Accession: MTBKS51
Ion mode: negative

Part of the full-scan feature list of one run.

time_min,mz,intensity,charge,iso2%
0.08,137.007,4.8e1,-,-
0.14,137.010,4.7e1,1,-
0.47,137.009,4.6e1,-,-
0.63,137.009,5.3e1,-,-
0.71,746.853,1.6e2,-,-
0.71,650.848,9.0e1,-,-
0.71,426.915,6.1e1,-,-
0.71,864.809,4.3e1,-,-
0.72,288.932,1.1e3,1,22
0.72,402.913,9.5e2,1,37
0.72,516.893,8.7e2,1,58
0.72,174.953,6.2e2,-,-
0.72,500.916,5.8e2,-,-
0.72,502.915,4.9e2,1,-
0.72,273.960,4.8e2,-,-
0.72,114.986,3.8e2,-,-
0.72,630.874,3.7e2,1,78
0.72,501.917,3.7e2,-,-
0.72,776.809,3.3e2,1,62
0.72,548.849,3.2e2,1,27
0.72,890.791,2.2e2,1,96
0.72,744.857,1.8e2,-,-
0.72,874.812,1.8e2,1,105
0.72,434.870,1.6e2,-,-
0.72,745.856,1.6e2,-,-
0.72,520.888,1.4e2,-,-
0.72,616.898,1.3e2,-,-
0.72,614.898,1.3e2,-,-
0.72,747.848,1.3e2,-,-
0.72,1134.727,1.0e2,-,-
0.72,615.894,1.0e2,-,-
0.72,907.769,1.0e2,-,-
0.72,244.953,9.4e1,-,-
0.72,780.800,7.8e1,-,-
0.72,862.818,7.7e1,-,-
0.72,858.833,7.7e1,-,-
0.72,859.829,7.5e1,-,-
0.72,1118.745,7.4e1,-,-
0.72,1150.713,6.8e1,1,90
0.72,1364.694,6.7e1,-,-
0.72,1380.673,6.6e1,-,-
0.72,730.873,6.3e1,-,-
0.72,1138.722,6.0e1,-,-
0.72,1494.636,5.6e1,1,-
0.72,620.863,5.4e1,-,-
0.72,574.845,5.2e1,-,-
0.72,556.867,4.8e1,-,-
0.72,1166.700,4.8e1,-,-
0.72,1218.757,4.8e1,-,-
0.73,272.955,1.3e3,-,-
0.73,532.871,7.5e2,1,37
0.73,274.956,5.0e2,1,-
0.73,304.912,4.8e2,-,-
0.73,646.853,4.5e2,1,61
0.73,386.939,4.0e2,-,-
0.73,662.827,3.5e2,1,40
0.73,760.832,2.9e2,1,91
0.73,388.937,2.1e2,1,-
0.73,792.788,2.0e2,1,41
0.73,1006.773,1.4e2,1,54
0.73,634.856,1.4e2,1,-
0.73,1020.750,1.3e2,1,88
0.73,678.804,1.3e2,-,-
0.73,1004.768,1.3e2,-,-
0.73,990.793,1.3e2,1,70
0.73,649.842,1.2e2,-,-
0.73,1120.746,1.2e2,1,-
0.73,908.767,1.1e2,-,-
0.73,988.793,1.0e2,-,-
0.73,894.786,8.6e1,-,-
0.73,1234.732,8.1e1,-,-
0.73,572.849,7.9e1,-,-
0.73,808.769,7.4e1,-,-
0.73,1105.766,6.5e1,-,-
0.73,1264.684,6.0e1,-,-
0.73,1103.765,5.8e1,-,-
0.73,1363.672,5.6e1,-,-
0.73,909.757,5.5e1,-,-
0.73,666.818,5.0e1,-,-
0.73,118.967,4.8e1,-,-
0.73,1366.682,4.7e1,-,-
0.73,1348.701,4.2e1,1,-
0.74,418.892,5.3e2,1,23
0.74,130.969,1.8e2,-,-
0.74,878.805,1.0e2,-,-
0.74,115.989,7.7e1,-,-
0.74,924.749,4.9e1,-,-
0.74,1236.728,4.9e1,-,-
0.74,146.959,1.2e2,-,-
0.75,116.987,8.4e1,-,-
0.75,276.954,5.7e1,-,-
0.77,158.974,9.8e2,-,-
0.77,258.917,2.9e2,-,-
0.77,328.901,2.5e2,-,-
0.77,160.977,2.2e2,-,-
0.77,159.980,2.1e2,-,-
0.78,326.900,7.6e2,-,-
0.78,410.862,5.9e2,1,-
0.78,426.840,2.5e2,-,-
0.78,342.880,2.2e2,-,-
0.78,578.784,1.6e2,-,-
0.78,510.801,1.5e2,-,-
0.78,580.786,7.4e1,-,-
0.79,532.787,1.3e2,-,-
0.79,616.753,1.2e2,-,-
0.79,784.676,1.2e2,-,-
0.79,700.706,1.0e2,-,-
0.80,296.878,1.6e3,-,-
0.80,380.841,1.3e3,-,-
0.80,548.763,1.0e3,-,-
0.80,464.802,9.5e2,-,-
0.80,632.724,8.4e2,-,-
0.80,716.685,6.9e2,-,-
0.80,800.647,6.6e2,-,-
0.80,212.919,5.7e2,-,-
0.80,884.610,5.0e2,-,-
0.80,550.762,4.8e2,-,-
0.80,634.724,4.7e2,-,-
0.80,802.649,4.6e2,-,-
0.80,466.803,4.5e2,-,-
0.80,382.842,4.3e2,-,-
0.80,886.613,4.3e2,-,-
0.80,718.687,4.3e2,-,-
0.80,968.571,3.4e2,-,-
0.80,1052.531,3.1e2,-,-
0.80,1138.503,3.1e2,-,-
0.80,1054.535,2.9e2,-,-
0.80,112.985,2.6e2,-,-
0.80,280.909,1.7e2,-,-
0.80,364.870,1.6e2,-,-
0.80,448.832,1.3e2,-,-
0.80,297.886,9.6e1,-,-
0.80,196.946,8.6e1,-,-
0.80,128.956,2.7e3,-,-
0.80,298.883,4.2e2,-,-
0.80,130.958,3.0e2,-,-
0.80,844.787,2.6e2,-,-
0.80,676.871,2.3e2,-,-
0.80,592.911,2.0e2,-,-
0.80,131.082,1.8e2,-,-
0.80,930.755,1.7e2,-,-
0.80,214.920,1.2e2,-,-
0.81,173.101,7.6e2,-,-
0.81,257.066,6.1e2,-,-
0.83,114.019,1.5e2,-,-
0.83,333.059,1.3e2,-,-
0.84,132.030,6.7e2,-,-
0.84,127.047,5.0e2,-,-
0.84,128.035,2.3e2,-,-
0.84,109.039,1.8e2,-,-
0.85,208.055,1.9e3,-,-
0.85,162.938,9.8e2,-,-
0.85,245.043,1.9e2,-,-
0.85,259.022,1.3e2,-,-
0.85,263.892,1.1e2,-,-
0.85,159.962,4.2e1,-,-
0.86,355.088,1.3e2,-,-
0.86,175.025,6.1e1,-,-
0.87,165.037,6.0e1,-,-
0.88,165.041,6.4e1,-,-
0.88,107.994,5.5e1,-,-
0.91,299.029,9.4e1,-,-
0.91,211.902,5.1e1,-,-
0.91,215.067,4.3e1,-,-
0.92,565.044,6.2e2,1,6
0.92,603.003,1.5e2,-,-
0.93,267.072,9.9e1,-,-
0.93,232.888,5.6e1,-,-
0.93,535.033,5.2e1,-,-
0.94,781.200,9.2e2,-,-
0.94,604.171,2.4e2,-,-
0.94,505.056,1.6e2,-,-
0.94,606.065,1.6e2,1,-
0.94,197.917,1.1e2,-,-
0.94,135.920,9.8e1,-,-
0.94,1262.224,8.8e1,-,-
0.94,263.891,5.8e1,-,-
0.94,480.032,5.2e1,-,-
0.94,195.905,4.2e1,-,-
0.95,439.075,2.8e3,-,-
0.95,377.080,1.2e3,-,-
0.95,566.152,1.0e3,1,-
0.95,683.221,7.9e2,1,-
0.95,601.130,7.5e2,1,-
0.95,1161.265,5.0e2,1,33
0.95,440.088,4.3e2,-,-
0.95,242.079,3.7e2,-,-
0.95,405.108,3.6e2,-,-
0.95,261.072,2.9e2,-,-
0.95,819.146,2.8e2,1,-
0.95,943.246,2.3e2,-,-
0.95,917.131,1.0e2,-,-
0.95,784.200,9.2e1,-,-
0.95,882.138,5.9e1,-,-
0.95,101.023,4.9e1,-,-
0.95,129.020,4.6e1,-,-
0.95,834.101,4.4e1,-,-
0.96,175.023,6.3e2,-,-
0.96,643.169,3.7e2,-,-
0.96,209.065,3.1e2,-,-
